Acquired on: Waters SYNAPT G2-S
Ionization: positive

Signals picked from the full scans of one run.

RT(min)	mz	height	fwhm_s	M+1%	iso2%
17.59	155.1185	4.0e2	20	-	-
17.59	564.3475	3.3e2	40	-	-
17.67	823.7445	1.0e3	32	-	-
17.67	779.1463	9.0e2	62	-	-
17.67	487.5027	8.0e2	106	-	-
17.67	431.0817	7.4e2	32	-	-
17.67	794.7091	6.3e2	33	-	-
17.67	308.0226	6.2e2	32	-	-
17.67	546.3964	5.5e2	54	-	-
17.67	401.2361	5.4e2	69	-	-
17.67	707.1216	5.4e2	37	-	-
17.67	402.3561	4.2e2	20	-	-
17.67	311.2937	3.7e2	62	-	-
17.67	264.1947	3.4e2	45	-	-
17.67	516.5379	3.2e2	37	-	-
17.72	368.4238	1.3e3	119	-	-
17.72	797.7343	8.5e2	123	-	-
17.72	388.3915	8.0e2	102	-	-
17.72	193.1464	8.0e2	29	-	-
17.72	476.3049	7.3e2	200	-	-
17.72	694.1795	4.3e2	45	-	-
17.72	312.3586	3.9e2	24	-	-
17.72	755.6101	3.3e2	36	-	-
17.78	286.3096	1.1e3	37	-	-
17.78	322.2117	8.8e2	195	-	-
17.78	836.7546	8.7e2	77	-	-
17.78	170.1176	7.6e2	215	-	-
17.78	290.1743	7.2e2	188	-	-
17.78	207.1490	5.9e2	143	-	-
17.78	373.0614	5.7e2	192	-	-
17.78	751.5132	5.7e2	24	-	-
17.78	668.6149	4.6e2	82	-	-
17.78	792.6566	4.4e2	54	-	-
17.78	728.5951	4.0e2	20	-	-
17.86	710.2059	1.5e3	89	-	-
17.86	820.7320	9.5e2	81	79	-
17.86	280.0962	6.7e2	148	-	-
17.86	261.1313	6.4e2	82	-	-
17.86	308.0250	4.9e2	45	-	-
17.86	430.3873	4.8e2	69	-	-
17.86	833.7265	4.7e2	21	-	-
17.86	319.2838	4.4e2	40	-	-
17.92	199.1800	1.0e3	86	-	-
17.92	178.1226	8.0e2	188	-	-
17.92	149.0448	7.9e2	208	-	-
17.92	347.3105	5.9e2	49	-	-
17.92	381.2493	4.5e2	99	-	-
17.92	445.2618	4.0e2	32	-	-
17.92	754.2408	3.5e2	57	-	-
18.00	239.1486	1.1e3	216	-	-
18.00	195.1224	1.1e3	118	-	-
18.00	768.6990	7.6e2	90	-	-
18.00	407.3351	6.7e2	192	-	-
18.00	556.4442	6.6e2	36	-	-
18.00	371.3233	5.2e2	89	-	-
18.00	101.0601	4.9e2	106	-	-
18.00	445.1181	4.4e2	45	-	-
18.00	253.1934	4.0e2	20	-	-
18.00	225.1598	3.9e2	65	-	-
18.00	752.6323	3.9e2	37	-	-
18.06	489.0534	8.2e2	90	-	-
18.06	311.2045	7.7e2	57	-	-
18.06	208.1332	4.8e2	94	-	-
18.06	669.2025	4.2e2	21	-	-
18.06	305.1831	4.1e2	37	-	-
18.14	380.2929	8.9e2	146	-	-
18.14	780.6988	6.7e2	82	-	-
18.14	292.1898	6.3e2	171	-	-
18.14	540.4431	6.1e2	86	-	-
18.14	296.2944	5.4e2	357	-	-
18.14	230.1406	5.2e2	29	-	-
18.14	252.2059	5.0e2	24	-	-
18.14	603.5297	4.9e2	36	-	-
18.14	239.1758	4.8e2	65	-	-
18.14	268.9952	4.7e2	49	-	-
18.14	806.7189	3.9e2	44	-	-
18.14	357.2095	3.8e2	42	-	-
18.14	489.3146	3.4e2	45	-	-
18.20	237.1955	1.5e3	200	-	-
18.20	363.3087	8.8e2	175	-	-
18.20	499.1504	6.8e2	270	-	-
18.20	723.5176	6.5e2	69	-	-
18.20	259.2836	6.2e2	49	-	-
18.20	475.0018	5.8e2	99	-	-
18.20	418.0329	4.9e2	77	-	-
18.20	843.6894	4.5e2	33	-	-
18.20	328.2077	4.3e2	25	-	-
18.20	760.5738	3.4e2	97	-	-
18.26	170.1367	9.5e2	114	-	-
18.26	835.7512	7.5e2	174	-	-
18.26	522.5908	7.2e2	40	-	-
18.26	794.7167	6.8e2	42	-	-
18.26	764.2014	6.3e2	17	-	-
18.26	496.4186	4.1e2	54	-	-
18.26	125.0819	3.8e2	42	-	-
18.26	270.3148	3.5e2	49	-	-
18.26	328.9635	3.2e2	40	-	-
18.26	509.3588	3.0e2	25	-	-
18.34	125.1074	1.1e3	98	-	-
18.34	824.7536	9.4e2	24	-	-
18.34	163.0751	7.7e2	272	-	-
18.34	228.1015	6.9e2	179	-	-
18.34	787.5939	6.7e2	49	-	-
18.34	305.1867	4.6e2	101	-	-
18.40	837.7550	9.7e2	21	-	-
18.40	539.1612	9.3e2	139	-	-
18.40	487.5062	8.4e2	74	-	-
18.40	308.2322	5.7e2	94	-	-
18.40	658.5095	5.6e2	154	-	-
18.40	194.1170	5.4e2	54	-	-
18.40	459.2804	4.8e2	54	-	-
18.40	652.4095	4.7e2	151	-	-
18.40	723.4996	4.5e2	49	-	-
18.40	167.1171	4.2e2	20	-	-
18.40	220.1335	3.6e2	29	-	-
18.40	210.2041	2.8e2	32	-	-
18.48	371.2261	1.1e3	220	-	-
18.48	354.2837	7.8e2	147	-	-
18.48	328.2054	6.0e2	70	-	-
18.48	628.4932	5.7e2	102	-	-
18.48	174.0899	4.9e2	139	-	-
18.48	847.7438	4.9e2	29	-	-
18.48	795.7199	4.7e2	37	-	-
18.48	803.6466	4.4e2	49	-	-
18.48	149.0822	4.0e2	40	-	-
18.48	184.1696	4.0e2	42	-	-
18.48	833.7170	3.5e2	29	-	-
18.48	607.3861	3.5e2	65	-	-
18.54	323.1960	8.2e2	99	-	-
18.54	505.1063	8.2e2	42	-	-
18.54	564.3561	7.7e2	154	-	-
18.54	834.7533	5.8e2	90	-	-
18.54	805.2367	5.4e2	40	-	-
18.54	614.4789	4.9e2	146	-	-
18.54	153.1028	4.0e2	49	-	-
18.54	523.4669	3.7e2	32	-	-
18.54	399.3560	3.4e2	17	-	-
18.62	283.1747	1.5e3	191	-	-
18.62	556.4384	1.1e3	154	-	-
18.62	786.5974	9.0e2	245	-	-
18.62	259.2806	8.1e2	15	-	-
18.62	341.3519	6.2e2	239	-	-
18.62	371.3259	5.5e2	20	-	-
18.62	218.1079	4.9e2	65	-	-
18.62	430.3875	4.2e2	29	-	-
18.62	680.4807	3.5e2	40	-	-
18.68	309.2173	1.2e3	90	-	-
18.68	468.3868	7.1e2	214	-	-
18.68	431.0846	6.3e2	57	-	-
18.68	520.3338	6.2e2	29	-	-
18.68	262.1796	6.0e2	184	-	-
18.68	164.1073	5.9e2	52	-	-
18.68	184.1803	5.6e2	134	-	-
18.68	135.0804	5.4e2	44	-	-
18.68	388.2523	5.2e2	178	-	-
18.68	248.0602	4.5e2	20	-	-
18.68	838.7712	4.4e2	29	-	-
18.68	369.4267	4.2e2	33	-	-
18.68	441.3195	3.8e2	29	-	-
18.73	615.1795	8.0e2	97	-	-
18.73	376.3559	5.5e2	146	-	-
18.73	208.0335	4.6e2	65	-	-
18.73	409.2793	4.1e2	33	-	-
18.73	191.0551	3.8e2	45	-	-
18.73	526.4252	3.8e2	37	-	-
18.81	794.7202	8.3e2	29	-	-
18.81	315.1779	7.2e2	32	-	-
18.81	223.2185	7.2e2	49	-	-
18.81	838.2369	6.6e2	163	-	-
18.81	570.4529	4.6e2	45	-	-
18.81	681.4854	4.2e2	52	-	-
18.81	665.4515	3.6e2	29	-	-
18.81	846.6461	3.5e2	40	-	-
18.81	119.0864	3.2e2	36	-	-
18.87	327.2002	1.7e3	223	-	-
18.87	234.1849	7.8e2	224	-	-
18.87	504.1070	6.9e2	102	-	-
18.87	432.2785	6.8e2	171	-	-
18.87	312.3617	6.6e2	77	-	-
18.87	848.7718	5.8e2	40	-	-
18.87	319.2817	4.4e2	45	-	-
18.87	179.1182	3.8e2	40	-	-
18.87	424.3621	3.7e2	86	-	-
18.87	123.0816	2.6e2	44	-	-
18.87	155.1542	2.6e2	57	-	-
18.95	519.1381	7.8e2	114	-	-
18.95	220.1700	5.2e2	166	-	-
18.95	838.7571	4.2e2	29	-	-
18.95	754.6893	3.9e2	45	-	-
18.95	603.5319	3.8e2	21	-	-
18.95	349.3287	3.2e2	29	-	-
19.01	664.4544	1.4e3	85	-	-
19.01	810.7460	1.1e3	86	47	-
19.01	324.3258	7.9e2	24	-	-
19.01	170.1647	5.4e2	85	-	-
19.01	158.1903	4.7e2	97	-	-
19.01	805.2486	4.4e2	44	-	-
19.01	347.3150	3.6e2	24	-	-
19.09	415.2521	8.6e2	163	-	-
19.09	268.2990	5.1e2	143	-	-
